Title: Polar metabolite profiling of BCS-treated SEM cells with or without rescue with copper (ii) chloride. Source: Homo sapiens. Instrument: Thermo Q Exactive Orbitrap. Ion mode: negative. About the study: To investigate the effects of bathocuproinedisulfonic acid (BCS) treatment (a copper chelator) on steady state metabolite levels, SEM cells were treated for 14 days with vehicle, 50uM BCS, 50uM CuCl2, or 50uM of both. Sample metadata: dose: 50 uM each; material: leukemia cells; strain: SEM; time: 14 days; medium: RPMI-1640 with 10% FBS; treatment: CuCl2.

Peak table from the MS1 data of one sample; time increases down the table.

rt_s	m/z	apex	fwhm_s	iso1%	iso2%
530	266.060	1.1e5	6	-	-
530	626.150	1.0e5	3	-	-
531	422.041	1.6e5	9	-	-
531	292.072	1.4e5	12	-	-
531	256.096	1.3e6	10	-	-
531	88.040	1.1e6	10	-	-
531	197.022	9.8e5	12	-	-
531	196.025	7.2e5	10	-	-
531	255.992	6.3e5	8	-	-
531	92.047	5.2e5	12	-	-
531	242.080	4.5e5	7	-	-
531	351.094	3.9e5	11	20	-
531	193.014	3.6e5	10	-	-
531	238.978	2.6e5	12	-	-
531	143.035	2.1e5	42	-	-
531	152.996	2.1e5	9	-	-
531	187.061	1.3e5	9	-	-
531	397.080	1.3e5	12	-	-
531	379.050	1.2e5	10	-	-
531	352.057	1.2e5	16	-	-
531	548.955	1.2e5	12	-	-
531	349.059	1.1e5	10	-	-
533	325.059	1.5e6	18	-	-
533	306.052	1.4e6	15	-	-
533	381.085	1.2e6	7	13	-
533	419.064	1.0e6	11	17	-
533	364.057	5.6e5	13	-	-
533	212.002	4.3e5	13	-	-
533	335.062	4.1e5	16	-	-
533	418.068	3.5e5	10	-	-
533	380.089	3.4e5	7	-	-
533	226.049	3.2e5	8	-	-
533	138.015	2.0e5	9	-	-
533	219.071	2.0e5	9	-	-
533	187.098	1.9e5	45	-	-
533	138.002	1.9e5	62	-	-
533	163.062	1.8e5	13	-	-
533	439.091	1.8e5	9	-	-
533	337.095	1.6e5	7	-	-
533	373.099	1.6e5	8	-	-
533	123.902	1.6e5	34	-	-
533	110.991	1.6e5	6	-	-
533	180.989	1.5e5	36	-	-
533	123.045	1.3e5	13	-	-
533	250.145	1.3e5	16	-	-
533	293.068	1.1e5	7	-	-
533	366.988	1.1e5	16	-	-
534	439.149	1.2e6	9	18	3
534	416.101	2.2e5	18	-	-
534	345.068	5.9e5	16	12	-
534	432.084	5.0e5	10	-	-
534	381.111	5.0e5	7	10	-
534	223.046	4.8e5	10	-	-
534	197.046	3.2e5	13	-	-
534	357.068	2.7e5	8	-	-
534	205.160	2.4e5	33	-	-
534	201.113	2.2e5	73	-	-
534	561.971	2.0e5	12	20	30
534	88.004	1.8e5	70	-	-
534	135.045	1.5e5	12	-	-
534	417.987	1.2e5	19	-	-
534	415.105	1.2e5	9	-	-
535	312.037	4.4e5	13	-	-
536	76.970	7.3e5	211	-	-
536	241.035	4.8e5	12	14	-
536	153.019	3.4e5	31	-	-
536	113.024	2.4e5	61	-	-
536	171.066	2.4e5	456	-	-
536	109.029	1.8e5	13	-	-
536	151.025	1.6e5	36	-	-
536	166.015	1.4e5	12	-	-
536	505.082	1.2e5	9	-	-
537	433.080	1.8e6	10	19	5
537	664.120	1.2e6	10	28	6
537	451.073	1.2e6	9	23	-
537	119.035	9.2e5	24	-	-
537	423.078	5.1e5	12	19	-
537	343.068	3.8e5	12	-	-
537	157.087	3.7e5	599	-	-
537	393.068	2.6e5	10	22	-
537	127.040	2.5e5	15	-	-
537	169.051	2.3e5	15	-	-
537	331.555	2.2e5	10	24	-
537	223.029	2.0e5	30	-	-
537	132.868	2.0e5	18	-	-
537	421.062	2.0e5	9	-	-
537	338.017	1.8e5	22	-	-
537	353.090	1.8e5	9	-	-
537	311.062	1.8e5	15	-	-
537	401.052	1.5e5	9	-	-
537	290.055	1.5e5	14	-	-
537	379.069	1.4e5	10	-	-
537	459.059	1.0e5	9	-	-
538	333.083	1.4e5	10	-	-
538	326.063	1.3e5	18	-	-
538	299.880	1.1e5	18	-	-
539	261.062	4.9e5	13	-	-
539	136.040	3.1e5	16	-	-
539	467.086	3.0e5	24	-	-
539	395.083	2.8e5	15	25	-
539	371.047	2.7e5	9	-	-
539	213.041	2.5e5	19	-	-
539	130.999	2.5e5	25	-	-
539	179.035	2.1e5	12	-	-
539	394.992	1.4e5	7	-	-
539	384.060	1.4e5	9	-	-
539	307.066	1.2e5	9	-	-
539	365.003	1.1e5	15	-	-
540	217.035	1.6e6	27	10	-
540	321.081	8.2e5	16	-	-
540	295.885	7.0e5	19	11	-
540	294.055	2.8e5	18	-	-
540	79.957	1.7e5	13	-	-
540	521.032	1.4e5	9	-	-
540	377.053	1.3e5	11	-	-
540	144.030	1.2e5	31	-	-
541	499.051	2.4e5	7	-	-
541	335.095	1.7e5	18	-	-
541	354.992	1.3e5	10	-	-
541	389.053	1.2e5	16	-	-
542	271.004	1.5e6	10	5	10
542	249.022	7.0e5	9	-	-
542	286.978	2.1e5	10	-	-
542	125.007	2.0e5	9	-	-
542	83.014	1.4e5	25	-	-
542	118.041	1.2e5	19	-	-
542	164.000	1.1e5	9	-	-
543	418.001	1.2e5	7	-	-
543	168.043	8.1e5	16	-	-
543	519.979	2.0e5	15	-	-
543	149.009	1.4e5	18	-	-
543	251.018	1.1e5	7	-	-
543	123.970	1.1e5	7	-	-
544	397.025	1.3e5	8	-	-
544	475.003	1.3e5	13	-	-
544	347.992	1.1e5	28	-	-
545	345.084	2.6e5	12	-	-
545	313.041	2.2e5	19	-	-
545	293.033	2.1e5	20	-	-
545	277.037	2.1e5	24	-	-
546	395.008	1.1e5	68	-	-
546	349.078	7.9e5	18	18	-
546	242.067	7.6e5	30	13	-
546	335.042	7.5e5	9	14	-
546	305.032	7.3e5	9	10	-
546	297.883	5.9e5	5	-	-
546	338.062	3.9e5	21	-	-
546	212.057	3.9e5	33	-	-
546	248.973	3.4e5	6	-	-
546	313.057	3.1e5	18	-	-
546	319.067	3.0e5	19	-	-
546	456.087	2.9e5	14	19	-
546	309.083	2.1e5	16	-	-
546	275.022	2.1e5	19	-	-
546	304.036	2.0e5	9	-	-
546	135.971	1.8e5	56	-	-
546	333.027	1.7e5	39	-	-
546	280.983	1.7e5	15	-	-
546	334.046	1.7e5	10	-	-
546	124.988	1.7e5	42	-	-
546	253.036	1.5e5	5	-	-
546	321.027	1.3e5	27	-	-
546	177.019	1.1e5	10	-	-
547	346.056	6.7e5	11	-	-
547	288.040	1.1e5	7	-	-
547	187.025	7.0e5	12	-	-
547	292.059	5.0e5	9	-	-
547	343.052	2.8e5	13	-	-
547	309.046	2.6e5	37	-	-
547	327.057	2.3e5	8	-	-
547	367.069	2.0e5	16	-	-
547	355.051	1.7e5	10	-	-
547	72.993	1.4e5	39	-	-
547	308.033	1.2e5	6	-	-
549	346.992	1.0e6	21	-	-
549	313.113	9.6e5	7	10	-
549	314.965	3.0e5	16	20	-
549	345.996	2.8e5	19	-	-
549	146.059	2.4e5	10	-	-
549	333.092	1.9e5	9	-	-
549	109.041	1.7e5	13	-	-
549	339.058	1.5e5	17	-	-
549	166.023	1.4e5	19	-	-
549	125.036	1.3e5	10	-	-
549	356.999	1.2e5	31	-	-
549	424.970	1.2e5	21	25	-
549	111.045	1.2e5	34	-	-
549	481.165	1.1e5	6	-	-
549	103.040	1.1e5	9	-	-
550	289.068	2.7e5	9	-	-
550	465.068	1.1e5	16	-	-
550	193.035	5.6e5	15	-	-
550	497.096	3.6e5	10	16	-
550	307.031	3.3e5	13	-	-
550	808.176	1.9e5	6	-	-
550	427.091	1.4e5	13	-	-
550	426.040	1.3e5	10	-	-
550	319.029	1.3e5	9	-	-
550	332.977	1.1e5	22	-	-
550	496.100	1.1e5	9	-	-
550	110.991	1.1e5	13	-	-
552	245.078	2.1e5	11	-	-
552	504.017	1.0e5	12	-	-
552	253.057	8.9e5	12	9	-
552	379.089	5.4e5	24	-	-
552	371.064	4.7e5	16	20	-
552	427.036	4.1e5	12	11	-
552	396.970	2.9e5	9	-	-
552	142.999	1.6e5	30	-	-
552	425.073	1.6e5	12	-	-
552	183.018	1.5e5	7	-	-
552	200.057	1.5e5	13	-	-
552	295.047	1.4e5	28	-	-
552	129.039	1.3e5	13	-	-
552	405.031	1.3e5	10	-	-
552	152.035	1.3e5	12	-	-
553	540.053	1.2e6	12	19	4
553	218.067	9.7e5	9	-	-
553	186.005	6.2e5	12	-	-
553	171.030	5.4e5	25	-	-
553	505.013	4.4e5	11	20	10
553	173.046	4.1e5	16	-	-
553	311.041	1.3e5	51	-	-
553	73.570	1.3e5	7	-	-
553	225.150	1.3e5	12	-	-
553	122.033	1.2e5	16	-	-
553	137.036	1.2e5	28	-	-
555	299.098	3.3e5	9	-	-
555	243.015	1.4e6	10	11	-
555	273.025	1.3e6	37	12	-
555	103.004	6.9e5	70	-	-
555	251.041	6.6e5	29	-	-
555	289.056	5.8e5	15	13	-
555	185.009	3.4e5	16	-	-
555	271.987	1.9e5	10	-	-
555	236.988	1.9e5	22	-	-
555	203.020	1.8e5	30	-	-
555	265.035	1.5e5	10	-	-
555	165.048	1.3e5	10	-	-
555	153.092	1.2e5	16	-	-
555	334.059	1.1e5	12	-	-
556	261.073	8.4e5	10	9	-
556	114.020	6.1e5	15	-	-
556	195.030	3.4e5	31	-	-
556	295.067	2.9e5	18	6	-
556	373.078	2.5e5	12	12	-
556	237.124	2.2e5	66	-	-
556	227.020	1.2e5	9	-	-
556	88.040	1.2e5	16	-	-
556	218.039	1.1e5	10	-	-
558	257.030	1.8e6	24	12	-
558	563.950	2.0e5	13	32	16
558	113.036	1.0e6	13	-	-
558	291.072	1.6e5	16	-	-
558	341.110	1.0e5	10	-	-
559	285.082	4.1e5	7	-	-
559	333.084	2.7e5	12	-	-
559	267.015	1.1e5	12	-	-
561	467.067	1.3e5	16	-	-
561	153.028	3.9e5	12	-	-
561	375.057	1.8e5	25	-	-
562	233.971	6.3e5	22	-	-
562	215.020	5.1e5	58	-	-
562	159.041	4.0e5	36	-	-
562	387.058	2.8e5	24	19	-
562	198.954	1.7e5	30	-	-
562	278.060	1.6e5	40	-	-
562	187.061	1.2e5	33	-	-
562	144.111	1.2e5	42	-	-
562	238.036	1.1e5	12	-	-
564	154.947	2.4e5	24	-	-
564	178.036	2.3e5	21	-	-
564	239.020	2.1e5	18	-	-
564	258.921	1.6e5	15	-	-
564	177.092	1.3e5	37	-	-
565	155.035	2.2e5	22	-	-
565	166.015	1.7e5	33	-	-
565	99.045	1.3e5	18	-	-
565	135.045	1.1e5	12	-	-
567	300.082	1.1e5	6	-	-
567	219.051	4.0e5	15	-	-
567	351.094	2.7e5	12	10	-
567	233.030	2.2e5	25	-	-
567	403.942	1.8e5	9	-	-
568	231.062	2.9e5	13	-	-
568	343.031	2.0e5	18	-	-
568	460.960	1.6e6	7	19	10
568	229.035	8.4e5	27	12	-
568	169.014	4.8e5	15	-	-
568	175.025	3.6e5	10	-	-
568	230.986	1.8e5	15	-	-
568	184.979	1.7e5	12	-	-
568	407.063	1.4e5	4	-	-
568	302.100	1.4e5	12	-	-
568	322.058	1.2e5	6	-	-
568	251.020	1.1e5	15	-	-
568	237.004	1.0e5	6	-	-
568	232.925	1.0e5	17	-	-
570	362.041	1.1e5	16	-	-
570	409.099	1.3e6	39	-	-
570	211.025	7.2e5	12	-	-
570	169.026	6.0e5	12	-	-
570	399.012	4.2e5	7	12	-
570	138.986	4.1e5	16	-	-
570	241.036	2.7e5	16	-	-
570	422.004	2.2e5	9	-	-
570	562.057	1.9e5	10	-	-
570	353.036	1.9e5	10	-	-
570	390.982	1.9e5	16	-	-
570	122.025	1.9e5	130	-	-
570	269.030	1.6e5	25	-	-
570	343.980	1.5e5	15	-	-
570	416.947	1.3e5	28	-	-
570	241.011	1.3e5	6	-	-
570	422.954	1.2e5	10	-	-
570	394.009	1.1e5	9	-	-
570	481.919	1.1e5	9	-	-
571	344.977	6.3e5	14	-	-
571	535.027	5.9e5	15	23	18
571	625.952	5.3e5	9	29	-
571	334.076	4.8e5	37	-	-
571	363.038	4.7e5	19	-	-
571	243.062	4.5e5	10	-	-
571	301.057	3.3e5	21	-	-
571	682.133	1.7e5	11	26	-
571	281.052	1.4e5	37	-	-
571	371.974	1.1e5	13	-	-
571	373.042	1.1e5	21	-	-
571	121.030	1.8e6	599	-	-
571	168.028	1.7e6	15	-	-
571	146.039	9.8e5	10	-	-
571	149.024	8.5e5	27	-	-
571	173.009	8.2e5	59	-	-
571	185.987	7.4e5	10	-	-
571	305.052	7.0e5	31	-	-
571	333.047	6.5e5	15	35	-
571	199.025	3.6e5	53	-	-
571	389.073	3.5e5	9	-	-
571	146.038	3.4e5	10	-	-
571	167.035	3.3e5	30	-	-
571	351.038	3.3e5	38	-	-
571	177.041	3.3e5	19	-	-
571	319.067	3.1e5	17	-	-
571	266.999	2.8e5	16	-	-
571	407.084	2.7e5	37	-	-
571	185.969	2.7e5	33	-	-
571	123.009	2.3e5	55	-	-
571	139.004	2.3e5	9	-	-
571	405.068	2.2e5	15	-	-
571	139.023	2.1e5	27	-	-
571	332.060	2.0e5	12	-	-
571	377.030	1.8e5	6	-	-
571	231.051	1.7e5	9	-	-
571	463.052	1.7e5	12	-	-
571	329.052	1.7e5	42	-	-
571	170.028	1.6e5	33	-	-
571	401.073	1.5e5	13	-	-
571	531.976	1.4e5	10	-	-
571	260.049	1.3e5	4	-	-
571	285.025	1.3e5	22	-	-
571	169.051	1.3e5	10	-	-
571	113.061	1.2e5	7	-	-
571	136.040	1.2e5	13	-	-
571	339.036	1.2e5	9	-	-
571	395.063	1.2e5	34	-	-
571	355.068	1.1e5	16	-	-
571	74.991	1.1e5	18	-	-
571	441.107	1.0e5	4	-	-
571	313.969	1.0e5	4	-	-
572	341.052	3.9e5	14	-	-
573	74.025	7.2e5	13	-	-
573	265.057	6.3e5	28	-	-
573	323.042	6.1e5	14	-	-
573	228.051	5.6e5	11	-	-
573	361.078	4.5e5	12	-	-
573	377.073	4.3e5	16	21	-
573	272.089	4.2e5	38	-	-
573	250.020	4.2e5	9	-	-
573	221.030	4.0e5	15	-	-
573	272.041	3.9e5	17	-	-
573	265.083	3.9e5	9	8	-
573	294.994	3.4e5	12	-	-
573	292.068	3.4e5	10	-	-
573	327.997	2.9e5	8	10	-
573	337.042	2.8e5	10	-	-
573	271.046	2.8e5	19	-	-
573	279.036	2.4e5	23	-	-
573	410.103	2.3e5	38	-	-
573	157.014	2.3e5	16	-	-
573	359.045	2.1e5	8	-	-
573	202.072	2.0e5	10	-	-
573	419.093	2.0e5	7	-	-
573	249.062	1.9e5	16	-	-
573	453.089	1.8e5	15	-	-
573	419.084	1.4e5	18	-	-
573	249.025	1.3e5	15	-	-
573	363.094	1.3e5	16	-	-
573	247.065	1.2e5	10	-	-
573	248.078	1.2e5	6	-	-
573	253.036	1.1e5	4	-	-
